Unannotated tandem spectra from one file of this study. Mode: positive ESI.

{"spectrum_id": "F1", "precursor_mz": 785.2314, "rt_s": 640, "m_z": [749.2251, 726.5402, 74.9241, 67.0863, 56.9691], "rel_int": [87, 100, 54, 63, 55]}

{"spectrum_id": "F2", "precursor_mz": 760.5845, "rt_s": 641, "m_z": [619.5629, 506.1048, 505.1043, 504.1080, 503.1085, 432.0853, 431.0859, 430.0880, 429.0889, 417.0336, 416.0355, 415.0348, 361.0249, 360.0274, 359.0276, 357.0673, 356.0700, 355.0683, 302.0587, 301.0583, 300.0612, 299.0606, 283.0477, 281.0497, 241.0910, 240.0952, 239.0941, 226.0435, 225.0422, 221.0832, 184.0730, 168.0555, 167.0549, 149.0445, 91.0572, 73.0462], "rel_int": [7, 7, 33, 11, 10, 7, 30, 16, 19, 28, 14, 19, 34, 23, 33, 21, 17, 25, 6, 66, 54, 100, 10, 16, 11, 11, 29, 6, 17, 11, 45, 6, 29, 21, 14, 16]}

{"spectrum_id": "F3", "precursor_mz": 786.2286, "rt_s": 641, "m_z": [696.5528, 645.5640, 489.7318, 454.9968, 184.0728, 149.8189, 148.0812, 79.0422, 72.8946, 64.0364], "rel_int": [4, 3, 3, 3, 100, 2, 2, 3, 2, 2]}

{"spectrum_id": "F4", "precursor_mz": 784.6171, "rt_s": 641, "m_z": [784.6116, 725.5385, 579.5646, 478.1574, 410.5031, 184.0725, 146.9813], "rel_int": [76, 100, 28, 35, 28, 35, 33]}

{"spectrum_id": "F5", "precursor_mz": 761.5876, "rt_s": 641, "m_z": [620.5678, 506.1053, 505.1060, 504.1090, 432.0847, 431.0879, 430.0862, 429.0857, 418.0337, 417.0338, 416.0369, 362.0243, 361.0247, 360.0288, 359.0269, 358.0666, 357.0661, 356.0701, 355.0688, 302.0586, 301.0582, 300.0612, 299.0606, 283.0478, 282.0502, 281.0498, 241.0912, 240.0949, 239.0936, 225.0420, 221.0835, 184.0729, 167.0550, 149.0443, 91.0572, 73.0469], "rel_int": [12, 33, 24, 12, 30, 34, 25, 14, 20, 36, 22, 20, 47, 31, 28, 18, 30, 26, 17, 42, 93, 77, 100, 18, 13, 18, 16, 18, 35, 11, 10, 71, 39, 18, 19, 19]}

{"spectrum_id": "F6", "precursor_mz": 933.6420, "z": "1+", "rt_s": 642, "m_z": [835.6684, 776.5812, 728.2134, 652.5966, 134.1725, 98.0628], "rel_int": [100, 69, 27, 43, 23, 18]}

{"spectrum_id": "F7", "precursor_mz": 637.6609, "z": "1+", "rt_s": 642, "m_z": [637.6586, 388.9753, 384.0281, 328.2106, 192.8091, 66.0765], "rel_int": [100, 7, 6, 6, 6, 5]}

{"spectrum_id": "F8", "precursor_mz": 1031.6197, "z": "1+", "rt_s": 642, "m_z": [929.8806, 878.4989, 835.6588, 776.5878, 498.8596, 373.8564, 156.8041, 153.8349, 96.9452], "rel_int": [28, 26, 100, 54, 22, 22, 19, 24, 17]}

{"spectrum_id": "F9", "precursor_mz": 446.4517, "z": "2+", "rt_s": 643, "m_z": [627.6525, 554.5946, 552.0246, 446.4504, 438.4385, 437.9423, 437.4452, 416.4224, 415.9244, 369.6733, 342.3564, 341.3513, 339.3074, 338.3041, 314.8310, 314.3283, 305.8181, 297.3093, 296.8094, 287.3054, 283.8014, 269.3040, 268.2989, 192.7008, 135.1158, 121.1009, 111.6109, 109.1008, 97.1009, 95.0853, 91.2946, 83.0852, 81.0696, 74.0598, 71.0854, 69.0699], "rel_int": [1, 2, 1, 100, 2, 6, 6, 1, 1, 1, 1, 13, 2, 13, 1, 7, 2, 1, 5, 1, 1, 1, 13, 1, 1, 1, 1, 1, 1, 1, 1, 1, 1, 1, 1, 1]}

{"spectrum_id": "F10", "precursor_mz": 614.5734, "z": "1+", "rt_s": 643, "m_z": [269.8964, 205.5216, 135.7660, 128.7730, 91.2941, 75.6078, 58.9056], "rel_int": [64, 58, 61, 58, 100, 51, 53]}

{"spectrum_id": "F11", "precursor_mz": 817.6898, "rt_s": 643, "m_z": [185.0764, 184.0728], "rel_int": [13, 100]}

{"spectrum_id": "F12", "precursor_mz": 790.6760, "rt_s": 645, "m_z": [186.0773, 185.0764, 184.0729], "rel_int": [3, 4, 100]}

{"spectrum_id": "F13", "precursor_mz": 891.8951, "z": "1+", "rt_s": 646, "m_z": [891.8890, 790.2049, 605.5963, 587.3168, 381.0993, 341.3518, 307.8434, 109.0127, 102.0894, 94.9482], "rel_int": [51, 6, 78, 5, 7, 100, 6, 6, 5, 5]}

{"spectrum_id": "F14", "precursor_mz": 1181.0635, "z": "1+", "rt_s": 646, "m_z": [1065.9359, 577.5142, 551.4991, 477.9428, 445.1963, 394.8590, 339.2886, 338.3376, 313.2724, 265.9270, 251.1044, 134.8493], "rel_int": [10, 60, 27, 9, 10, 8, 53, 9, 100, 8, 11, 8]}

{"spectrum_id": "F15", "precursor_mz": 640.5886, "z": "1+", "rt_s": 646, "m_z": [198.3915, 150.1637, 125.8113, 111.2164, 92.0530, 91.2947, 84.2685, 78.6992, 62.6151, 54.3499], "rel_int": [88, 92, 93, 82, 81, 100, 82, 77, 71, 84]}

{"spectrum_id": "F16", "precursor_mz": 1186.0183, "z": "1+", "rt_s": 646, "m_z": [701.1808, 617.5095, 591.4888, 475.2941, 352.8133], "rel_int": [9, 100, 37, 9, 8]}

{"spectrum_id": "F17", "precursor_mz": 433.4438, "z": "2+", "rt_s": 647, "m_z": [740.1522, 448.9284, 433.4430, 424.9340, 415.9918, 366.3297, 341.3506, 336.4228, 314.3264, 312.2880, 296.8096, 268.2998, 249.5486, 102.5944, 84.7071, 63.2094], "rel_int": [4, 4, 100, 12, 4, 4, 12, 4, 11, 13, 6, 13, 4, 4, 3, 3]}

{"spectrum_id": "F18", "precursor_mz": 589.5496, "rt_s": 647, "m_z": [557.4055, 554.5111, 448.3598, 403.8431, 387.2740, 336.1619, 316.2816, 315.3099, 315.2777, 314.2758, 313.2747, 64.0082], "rel_int": [16, 71, 16, 18, 14, 15, 53, 17, 100, 75, 27, 10]}

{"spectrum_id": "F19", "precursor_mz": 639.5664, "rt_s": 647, "m_z": [628.3909, 604.5317, 596.9150, 340.2903, 339.2871, 310.8811, 278.0846, 248.1505, 243.8224, 212.8786, 158.8692, 121.8656], "rel_int": [48, 90, 56, 64, 100, 46, 47, 56, 45, 44, 41, 47]}

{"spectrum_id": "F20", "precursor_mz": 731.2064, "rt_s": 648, "m_z": [699.2837, 446.9517, 446.4493, 433.4445, 393.2935, 392.2880, 344.1465, 340.2917, 339.2877, 240.9245, 203.0000, 158.0164, 147.1797], "rel_int": [15, 100, 45, 18, 28, 22, 14, 82, 77, 19, 17, 14, 16]}

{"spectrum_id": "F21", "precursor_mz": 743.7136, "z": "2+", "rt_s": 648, "m_z": [1138.0044, 950.7962, 934.4057, 883.2757, 663.8101, 446.9504, 446.4504, 364.6975, 304.5406, 277.3444, 193.5706, 190.0327, 145.6606, 119.0811], "rel_int": [7, 6, 6, 6, 5, 22, 100, 5, 5, 5, 5, 5, 5, 5]}

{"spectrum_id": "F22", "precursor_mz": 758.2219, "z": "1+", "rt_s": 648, "m_z": [624.7609, 592.2192, 503.1027, 429.0862, 415.0355, 359.0276, 355.0685, 299.0609, 299.0065, 281.0512, 239.0941, 225.0209, 184.0727, 167.0545, 133.1709, 105.9838, 96.0201, 73.0466], "rel_int": [7, 7, 20, 29, 27, 41, 29, 100, 7, 17, 24, 9, 8, 10, 8, 7, 7, 7]}

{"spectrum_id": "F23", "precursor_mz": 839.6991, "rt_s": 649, "m_z": [656.5553, 561.1725, 480.5391, 184.0728, 146.9815], "rel_int": [8, 7, 7, 100, 7]}

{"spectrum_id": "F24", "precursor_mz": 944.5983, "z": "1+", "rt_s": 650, "m_z": [909.7902, 849.2830, 775.7073, 661.6063, 658.7319, 305.1845, 282.7320, 193.8802, 158.2086, 154.0981, 80.9486], "rel_int": [30, 34, 29, 100, 27, 30, 25, 30, 22, 23, 24]}

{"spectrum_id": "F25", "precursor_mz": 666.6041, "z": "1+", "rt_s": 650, "m_z": [546.1852, 486.1707, 229.8694, 182.7771], "rel_int": [95, 95, 99, 100]}

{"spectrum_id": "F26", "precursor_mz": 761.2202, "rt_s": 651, "m_z": [703.4785, 344.2436, 330.1958, 329.0980, 299.0620, 269.8725, 253.7433, 184.0725, 131.9203, 77.9726], "rel_int": [13, 14, 12, 10, 14, 12, 11, 100, 13, 11]}

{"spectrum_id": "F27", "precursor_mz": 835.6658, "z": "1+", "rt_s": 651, "m_z": [835.6575, 776.5834, 652.5934, 628.7624, 568.8122, 525.5554, 142.9483, 142.9224, 130.1102, 95.9693], "rel_int": [100, 96, 69, 51, 48, 55, 45, 42, 43, 37]}

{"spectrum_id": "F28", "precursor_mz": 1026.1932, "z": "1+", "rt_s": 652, "m_z": [816.9780, 742.9698, 728.9198, 534.9727, 453.1169, 372.7742, 299.0606, 239.0943, 208.0574, 167.0554, 139.1822, 139.0252, 91.0574], "rel_int": [70, 72, 94, 65, 46, 48, 69, 100, 53, 67, 47, 51, 51]}

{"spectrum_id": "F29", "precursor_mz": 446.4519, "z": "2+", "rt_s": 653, "m_z": [627.6483, 554.5955, 506.5572, 446.4506, 438.4388, 437.9435, 437.4438, 415.9245, 342.3540, 341.3513, 339.3106, 338.3040, 314.8293, 314.3280, 299.0351, 297.3118, 296.8091, 287.3046, 283.8010, 269.3032, 268.2992, 265.2532, 215.2633, 184.1883, 145.1638, 111.6112, 91.2948, 89.8971, 83.0854, 81.0699, 75.4739, 75.3612, 74.0598, 69.0699, 68.5999, 62.0541], "rel_int": [2, 2, 1, 100, 2, 8, 7, 1, 2, 12, 2, 14, 2, 9, 1, 1, 5, 2, 1, 1, 12, 1, 1, 1, 1, 1, 1, 1, 2, 1, 1, 1, 1, 1, 1, 1]}

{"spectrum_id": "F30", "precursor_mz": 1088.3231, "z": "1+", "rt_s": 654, "m_z": [907.0492, 891.8699, 854.8992, 691.4258, 359.0292, 355.0676], "rel_int": [49, 48, 58, 47, 62, 100]}

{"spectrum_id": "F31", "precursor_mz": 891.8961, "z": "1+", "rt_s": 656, "m_z": [891.8973, 706.3530, 605.5948, 395.8969, 341.3512, 264.1390, 111.9879], "rel_int": [55, 27, 82, 28, 100, 26, 24]}

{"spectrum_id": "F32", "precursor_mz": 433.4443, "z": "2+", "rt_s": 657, "m_z": [567.4498, 433.4398, 356.8917, 341.4517, 312.2895, 290.9656, 268.2996, 249.0816, 91.2936, 87.4975, 85.1013, 71.0857], "rel_int": [13, 100, 11, 12, 13, 13, 16, 10, 15, 10, 9, 9]}

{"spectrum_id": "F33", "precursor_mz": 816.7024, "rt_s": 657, "m_z": [185.0765, 184.0728], "rel_int": [6, 100]}

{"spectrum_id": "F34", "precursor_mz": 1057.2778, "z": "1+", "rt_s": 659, "m_z": [818.0543, 703.9565, 657.6801, 477.8716, 474.5197, 429.0844, 419.5080, 371.1012, 355.0681, 256.8338, 243.2465, 216.1760, 197.1523, 81.9364], "rel_int": [74, 72, 69, 62, 60, 77, 63, 85, 100, 58, 65, 69, 67, 46]}

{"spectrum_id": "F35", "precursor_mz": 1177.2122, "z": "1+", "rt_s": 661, "m_z": [1119.9990, 905.8352, 391.7733, 242.9985, 187.0135, 108.0206, 104.0065], "rel_int": [92, 100, 100, 92, 76, 83, 83]}

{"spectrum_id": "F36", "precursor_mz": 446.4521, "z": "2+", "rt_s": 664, "m_z": [882.9990, 875.4312, 862.1432, 705.2368, 446.4507, 438.4406, 437.9434, 437.4434, 341.3533, 338.3043, 314.3281, 307.6227, 296.8108, 283.8009, 268.2977, 112.9179, 95.0856, 91.6899, 83.0853, 81.0702, 77.5483], "rel_int": [2, 2, 3, 3, 100, 3, 5, 6, 13, 9, 5, 2, 5, 3, 10, 2, 2, 2, 2, 2, 2]}

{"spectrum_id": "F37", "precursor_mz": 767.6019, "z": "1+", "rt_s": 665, "m_z": [767.5956, 477.0905, 343.6950, 337.1593, 294.2099, 146.1028], "rel_int": [100, 15, 16, 13, 13, 14]}

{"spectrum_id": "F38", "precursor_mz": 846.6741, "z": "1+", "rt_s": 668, "m_z": [719.7155, 550.6833, 194.2280, 184.0729], "rel_int": [15, 13, 14, 100]}

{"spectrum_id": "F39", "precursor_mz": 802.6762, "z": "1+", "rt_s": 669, "m_z": [802.6662, 185.0764, 184.0729], "rel_int": [5, 4, 100]}

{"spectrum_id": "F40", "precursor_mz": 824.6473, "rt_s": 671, "m_z": [824.6428, 765.5769, 734.6275, 619.6042, 388.6724, 231.2634, 206.2437, 146.9820, 143.9802, 70.9855], "rel_int": [84, 100, 65, 65, 46, 40, 42, 48, 44, 39]}

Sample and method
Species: Homo sapiens
Instrument: Thermo Q Exactive Orbitrap
Study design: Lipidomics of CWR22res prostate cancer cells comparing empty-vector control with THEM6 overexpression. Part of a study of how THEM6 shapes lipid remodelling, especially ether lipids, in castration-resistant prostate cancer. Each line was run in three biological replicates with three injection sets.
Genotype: THEM6 overexpression
Strain: CWR22res
Extract: butanol-methanol 1:1
Material: prostate cancer cells
Sample: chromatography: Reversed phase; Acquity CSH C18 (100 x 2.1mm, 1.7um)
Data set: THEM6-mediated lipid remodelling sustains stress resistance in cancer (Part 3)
